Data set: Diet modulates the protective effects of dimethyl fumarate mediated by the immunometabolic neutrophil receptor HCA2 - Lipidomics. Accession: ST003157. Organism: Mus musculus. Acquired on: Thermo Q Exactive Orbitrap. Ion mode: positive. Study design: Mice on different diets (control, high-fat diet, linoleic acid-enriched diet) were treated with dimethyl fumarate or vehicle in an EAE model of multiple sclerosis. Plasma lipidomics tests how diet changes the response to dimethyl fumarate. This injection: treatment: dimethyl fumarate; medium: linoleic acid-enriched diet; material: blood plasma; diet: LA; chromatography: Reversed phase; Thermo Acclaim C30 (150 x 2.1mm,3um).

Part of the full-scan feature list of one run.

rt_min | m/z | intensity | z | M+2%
5.81 | 888.582 | 3.5e5 | 2 | -
5.81 | 1154.746 | 3.5e5 | - | -
5.81 | 806.568 | 3.4e5 | - | -
5.81 | 914.341 | 3.4e5 | - | -
5.81 | 877.325 | 3.4e5 | 1 | -
5.81 | 742.501 | 3.3e5 | - | -
5.81 | 1140.743 | 3.3e5 | - | -
5.81 | 1184.768 | 3.2e5 | - | -
5.81 | 800.028 | 3.2e5 | - | -
5.81 | 1184.433 | 3.1e5 | - | -
5.81 | 1214.121 | 3.1e5 | - | -
5.81 | 903.335 | 2.9e5 | - | -
5.81 | 893.336 | 2.8e5 | - | -
5.81 | 845.312 | 2.7e5 | 2 | -
5.81 | 957.293 | 2.7e5 | - | -
5.81 | 767.007 | 2.5e5 | - | -
5.81 | 1111.391 | 2.5e5 | - | -
5.81 | 577.443 | 2.5e5 | - | -
5.81 | 1096.045 | 2.4e5 | - | -
5.81 | 870.821 | 2.3e5 | - | -
5.81 | 959.876 | 2.2e5 | - | -
5.87 | 606.449 | 1.1e7 | 1 | 8
5.87 | 628.431 | 4.3e6 | 1 | -
5.87 | 1344.763 | 3.7e6 | 1 | 30
5.87 | 338.341 | 2.9e6 | - | -
5.87 | 1366.744 | 2.0e6 | 1 | 35
5.87 | 1361.788 | 1.3e6 | 1 | 27
5.87 | 740.444 | 1.3e6 | 1 | -
5.87 | 802.594 | 7.9e5 | 1 | -
5.87 | 844.552 | 6.8e5 | 2 | -
5.87 | 636.436 | 5.7e5 | - | -
5.87 | 855.564 | 4.7e5 | 1 | -
5.87 | 935.600 | 3.4e5 | - | -
5.87 | 913.594 | 3.4e5 | 2 | -
5.87 | 1169.760 | 2.9e5 | - | -
5.87 | 1075.704 | 2.7e5 | - | -
5.87 | 860.067 | 2.6e5 | - | -
5.87 | 859.814 | 2.3e5 | - | -
5.87 | 942.618 | 2.2e5 | 3 | -
5.87 | 927.942 | 2.2e5 | 3 | -
5.87 | 1076.373 | 2.1e5 | - | -
5.91 | 602.415 | 4.7e6 | 1 | 7
5.91 | 698.472 | 3.6e6 | 1 | 9
5.91 | 811.286 | 5.9e5 | 2 | -
5.91 | 881.323 | 3.1e5 | - | -
5.91 | 1155.418 | 2.9e5 | - | -
5.91 | 1111.056 | 2.6e5 | - | -
5.91 | 1388.724 | 2.4e5 | - | -
5.96 | 676.490 | 1.1e7 | 1 | 8
5.96 | 665.496 | 5.6e5 | - | -
5.96 | 632.464 | 4.2e5 | 1 | -
5.96 | 778.266 | 3.6e5 | - | -
5.96 | 855.312 | 3.4e5 | 2 | -
5.96 | 877.576 | 3.1e5 | - | -
5.96 | 1060.693 | 2.9e5 | - | -
6.00 | 748.488 | 1.1e6 | 1 | -
6.00 | 766.460 | 3.3e5 | - | -
6.00 | 1077.664 | 3.3e5 | - | -
6.00 | 844.808 | 3.3e5 | 1 | -
6.00 | 1047.022 | 2.5e5 | - | -
6.00 | 1237.702 | 2.0e5 | - | -
6.03 | 726.506 | 5.8e6 | 1 | 10
6.03 | 666.492 | 9.1e5 | 1 | -
6.03 | 811.537 | 5.1e5 | - | -
6.03 | 1370.779 | 4.6e5 | 1 | 23
6.03 | 1215.721 | 4.6e5 | 1 | -
6.03 | 778.517 | 3.8e5 | 2 | -
6.03 | 1392.760 | 2.4e5 | 1 | -
6.06 | 811.034 | 2.9e5 | - | -
6.06 | 801.034 | 2.6e5 | 2 | -
6.06 | 790.027 | 2.0e5 | 2 | -
6.06 | 778.768 | 1.9e5 | 2 | -
6.08 | 1046.353 | 4.8e5 | 1 | -
6.08 | 1031.342 | 4.5e5 | 3 | -
6.08 | 1046.686 | 4.4e5 | 1 | -
6.08 | 1016.667 | 4.4e5 | 3 | -
6.08 | 789.273 | 4.3e5 | 2 | -
6.08 | 1017.671 | 3.8e5 | - | -
6.08 | 1061.363 | 3.7e5 | 1 | -
6.08 | 767.260 | 3.0e5 | 2 | -
6.08 | 389.973 | 2.4e5 | - | -
6.08 | 1061.697 | 2.2e5 | 1 | -
6.08 | 1076.038 | 2.0e5 | 1 | -
6.11 | 987.318 | 5.0e5 | - | -
6.11 | 562.450 | 3.7e5 | 1 | -
6.14 | 780.553 | 1.1e6 | 1 | -
6.14 | 689.471 | 6.2e5 | 1 | -
6.14 | 592.460 | 3.0e5 | - | -
6.14 | 475.297 | 2.4e5 | - | -
6.16 | 649.528 | 3.6e6 | 1 | 7
6.16 | 671.510 | 1.0e6 | 1 | -
6.16 | 1017.338 | 6.1e5 | 1 | -
6.19 | 987.652 | 8.1e5 | - | -
6.19 | 987.987 | 7.0e5 | - | -
6.19 | 792.476 | 5.2e5 | 1 | -
6.19 | 1001.992 | 4.8e5 | 3 | -
6.19 | 988.321 | 4.8e5 | 1 | -
6.19 | 1003.333 | 3.7e5 | 3 | -
6.19 | 1018.008 | 3.3e5 | 1 | -
6.22 | 724.489 | 2.2e6 | 1 | -
6.22 | 1018.681 | 2.5e5 | - | -
6.22 | 756.254 | 2.1e5 | 1 | -
6.26 | 661.528 | 6.8e6 | 1 | 9
6.26 | 693.554 | 1.5e6 | 1 | 10
6.26 | 776.578 | 9.7e5 | 1 | -
6.26 | 495.440 | 2.8e5 | - | -
6.26 | 751.498 | 2.0e5 | - | -
6.29 | 683.510 | 1.9e6 | 1 | 10
6.29 | 774.564 | 1.7e6 | 1 | -
6.29 | 606.476 | 8.0e5 | 1 | -
6.29 | 957.966 | 5.8e5 | 3 | -
6.29 | 972.642 | 5.6e5 | 3 | -
6.29 | 943.291 | 4.8e5 | 1 | -
6.29 | 806.571 | 4.2e5 | 1 | -
6.29 | 715.536 | 3.9e5 | 1 | -
6.29 | 588.465 | 3.2e5 | 1 | -
6.29 | 650.440 | 2.9e5 | - | -
6.29 | 1004.006 | 2.7e5 | - | -
6.29 | 874.586 | 2.6e5 | 1 | -
6.29 | 628.458 | 2.5e5 | 1 | -
6.29 | 852.604 | 2.3e5 | 1 | -
6.29 | 949.631 | 1.9e5 | 1 | -
6.32 | 699.544 | 5.9e5 | 1 | -
6.32 | 974.655 | 3.2e5 | - | -
6.32 | 769.576 | 2.9e5 | 1 | -
6.35 | 943.961 | 6.5e5 | - | -
6.35 | 974.319 | 4.2e5 | 1 | -
6.35 | 521.457 | 4.1e5 | 1 | -
6.35 | 988.995 | 3.9e5 | 1 | -
6.35 | 428.388 | 3.4e5 | - | -
6.35 | 796.514 | 3.1e5 | 1 | 51
6.35 | 446.399 | 2.5e5 | - | -
6.38 | 706.546 | 1.4e6 | 1 | 13
6.38 | 526.483 | 9.8e5 | 1 | -
6.38 | 943.626 | 7.7e5 | 1 | 19
6.38 | 928.951 | 7.0e5 | - | -
6.38 | 544.494 | 5.8e5 | 1 | -
6.38 | 852.554 | 5.6e5 | 1 | -
6.38 | 1536.864 | 4.4e5 | 1 | 34
6.38 | 1558.845 | 4.2e5 | 1 | 39
6.38 | 665.495 | 4.2e5 | - | -
6.38 | 850.252 | 3.3e5 | 1 | 72
6.38 | 1553.890 | 3.1e5 | 1 | 39
6.41 | 686.183 | 6.1e5 | 1 | 43
6.41 | 664.491 | 5.8e5 | - | -
6.41 | 1138.757 | 3.3e5 | 1 | -
6.41 | 1159.685 | 2.2e5 | 1 | -
6.41 | 1143.711 | 2.0e5 | 1 | -
6.44 | 1358.781 | 6.6e5 | 1 | 34
6.44 | 899.600 | 4.4e5 | - | -
6.44 | 1380.762 | 3.7e5 | 1 | 27
6.44 | 913.941 | 3.3e5 | 3 | -
6.44 | 719.570 | 2.8e5 | 1 | -
6.44 | 1375.808 | 2.4e5 | 1 | -
6.44 | 597.413 | 2.3e5 | 1 | -
6.46 | 691.539 | 3.5e6 | 1 | -
6.46 | 752.523 | 2.4e6 | 1 | -
6.46 | 713.521 | 9.7e5 | 1 | -
6.46 | 579.459 | 6.1e5 | 1 | -
6.46 | 929.286 | 5.5e5 | 1 | -
6.46 | 928.616 | 4.3e5 | - | -
6.46 | 774.507 | 3.8e5 | 1 | -
6.46 | 601.442 | 3.1e5 | 1 | -
6.46 | 944.969 | 2.8e5 | - | -
6.46 | 853.484 | 2.7e5 | 1 | -
6.46 | 929.957 | 2.7e5 | 3 | -
6.46 | 848.529 | 2.5e5 | 1 | -
6.46 | 875.466 | 2.1e5 | - | -
6.50 | 571.472 | 5.7e5 | 1 | -
6.50 | 687.544 | 4.9e5 | 1 | -
6.50 | 856.513 | 4.1e5 | 1 | 17
6.50 | 847.690 | 4.0e5 | 1 | -
6.50 | 626.216 | 3.2e5 | 1 | 41
6.50 | 620.465 | 2.6e5 | 1 | -
6.50 | 927.537 | 2.5e5 | 1 | -
6.50 | 705.554 | 2.5e5 | - | -
6.50 | 915.619 | 2.0e5 | - | -
6.53 | 576.465 | 2.1e6 | 1 | 5
6.53 | 722.533 | 1.6e6 | - | -
6.53 | 620.429 | 1.0e6 | 1 | -
6.53 | 598.447 | 7.0e5 | 1 | -
6.53 | 690.507 | 4.6e5 | 1 | -
6.53 | 558.455 | 3.8e5 | 1 | -
6.53 | 1059.654 | 2.7e5 | 1 | -
6.53 | 1390.806 | 2.4e5 | 1 | -
6.53 | 688.417 | 2.4e5 | - | -
6.53 | 1407.833 | 2.1e5 | 1 | -
6.53 | 1037.675 | 2.0e5 | - | -
6.53 | 756.404 | 2.0e5 | 1 | -
6.57 | 929.621 | 3.3e5 | - | -
6.57 | 843.658 | 3.3e5 | 1 | -
6.57 | 636.496 | 3.0e5 | 1 | -
6.57 | 614.452 | 2.1e5 | 1 | -
6.60 | 935.752 | 1.0e7 | 1 | 19
6.60 | 439.378 | 2.4e6 | 1 | -
6.60 | 828.554 | 2.3e6 | 1 | -
6.60 | 592.470 | 1.7e6 | 1 | 7
6.60 | 495.344 | 1.1e6 | - | -
6.60 | 547.358 | 6.2e5 | 1 | -
6.60 | 547.472 | 5.2e5 | 1 | -
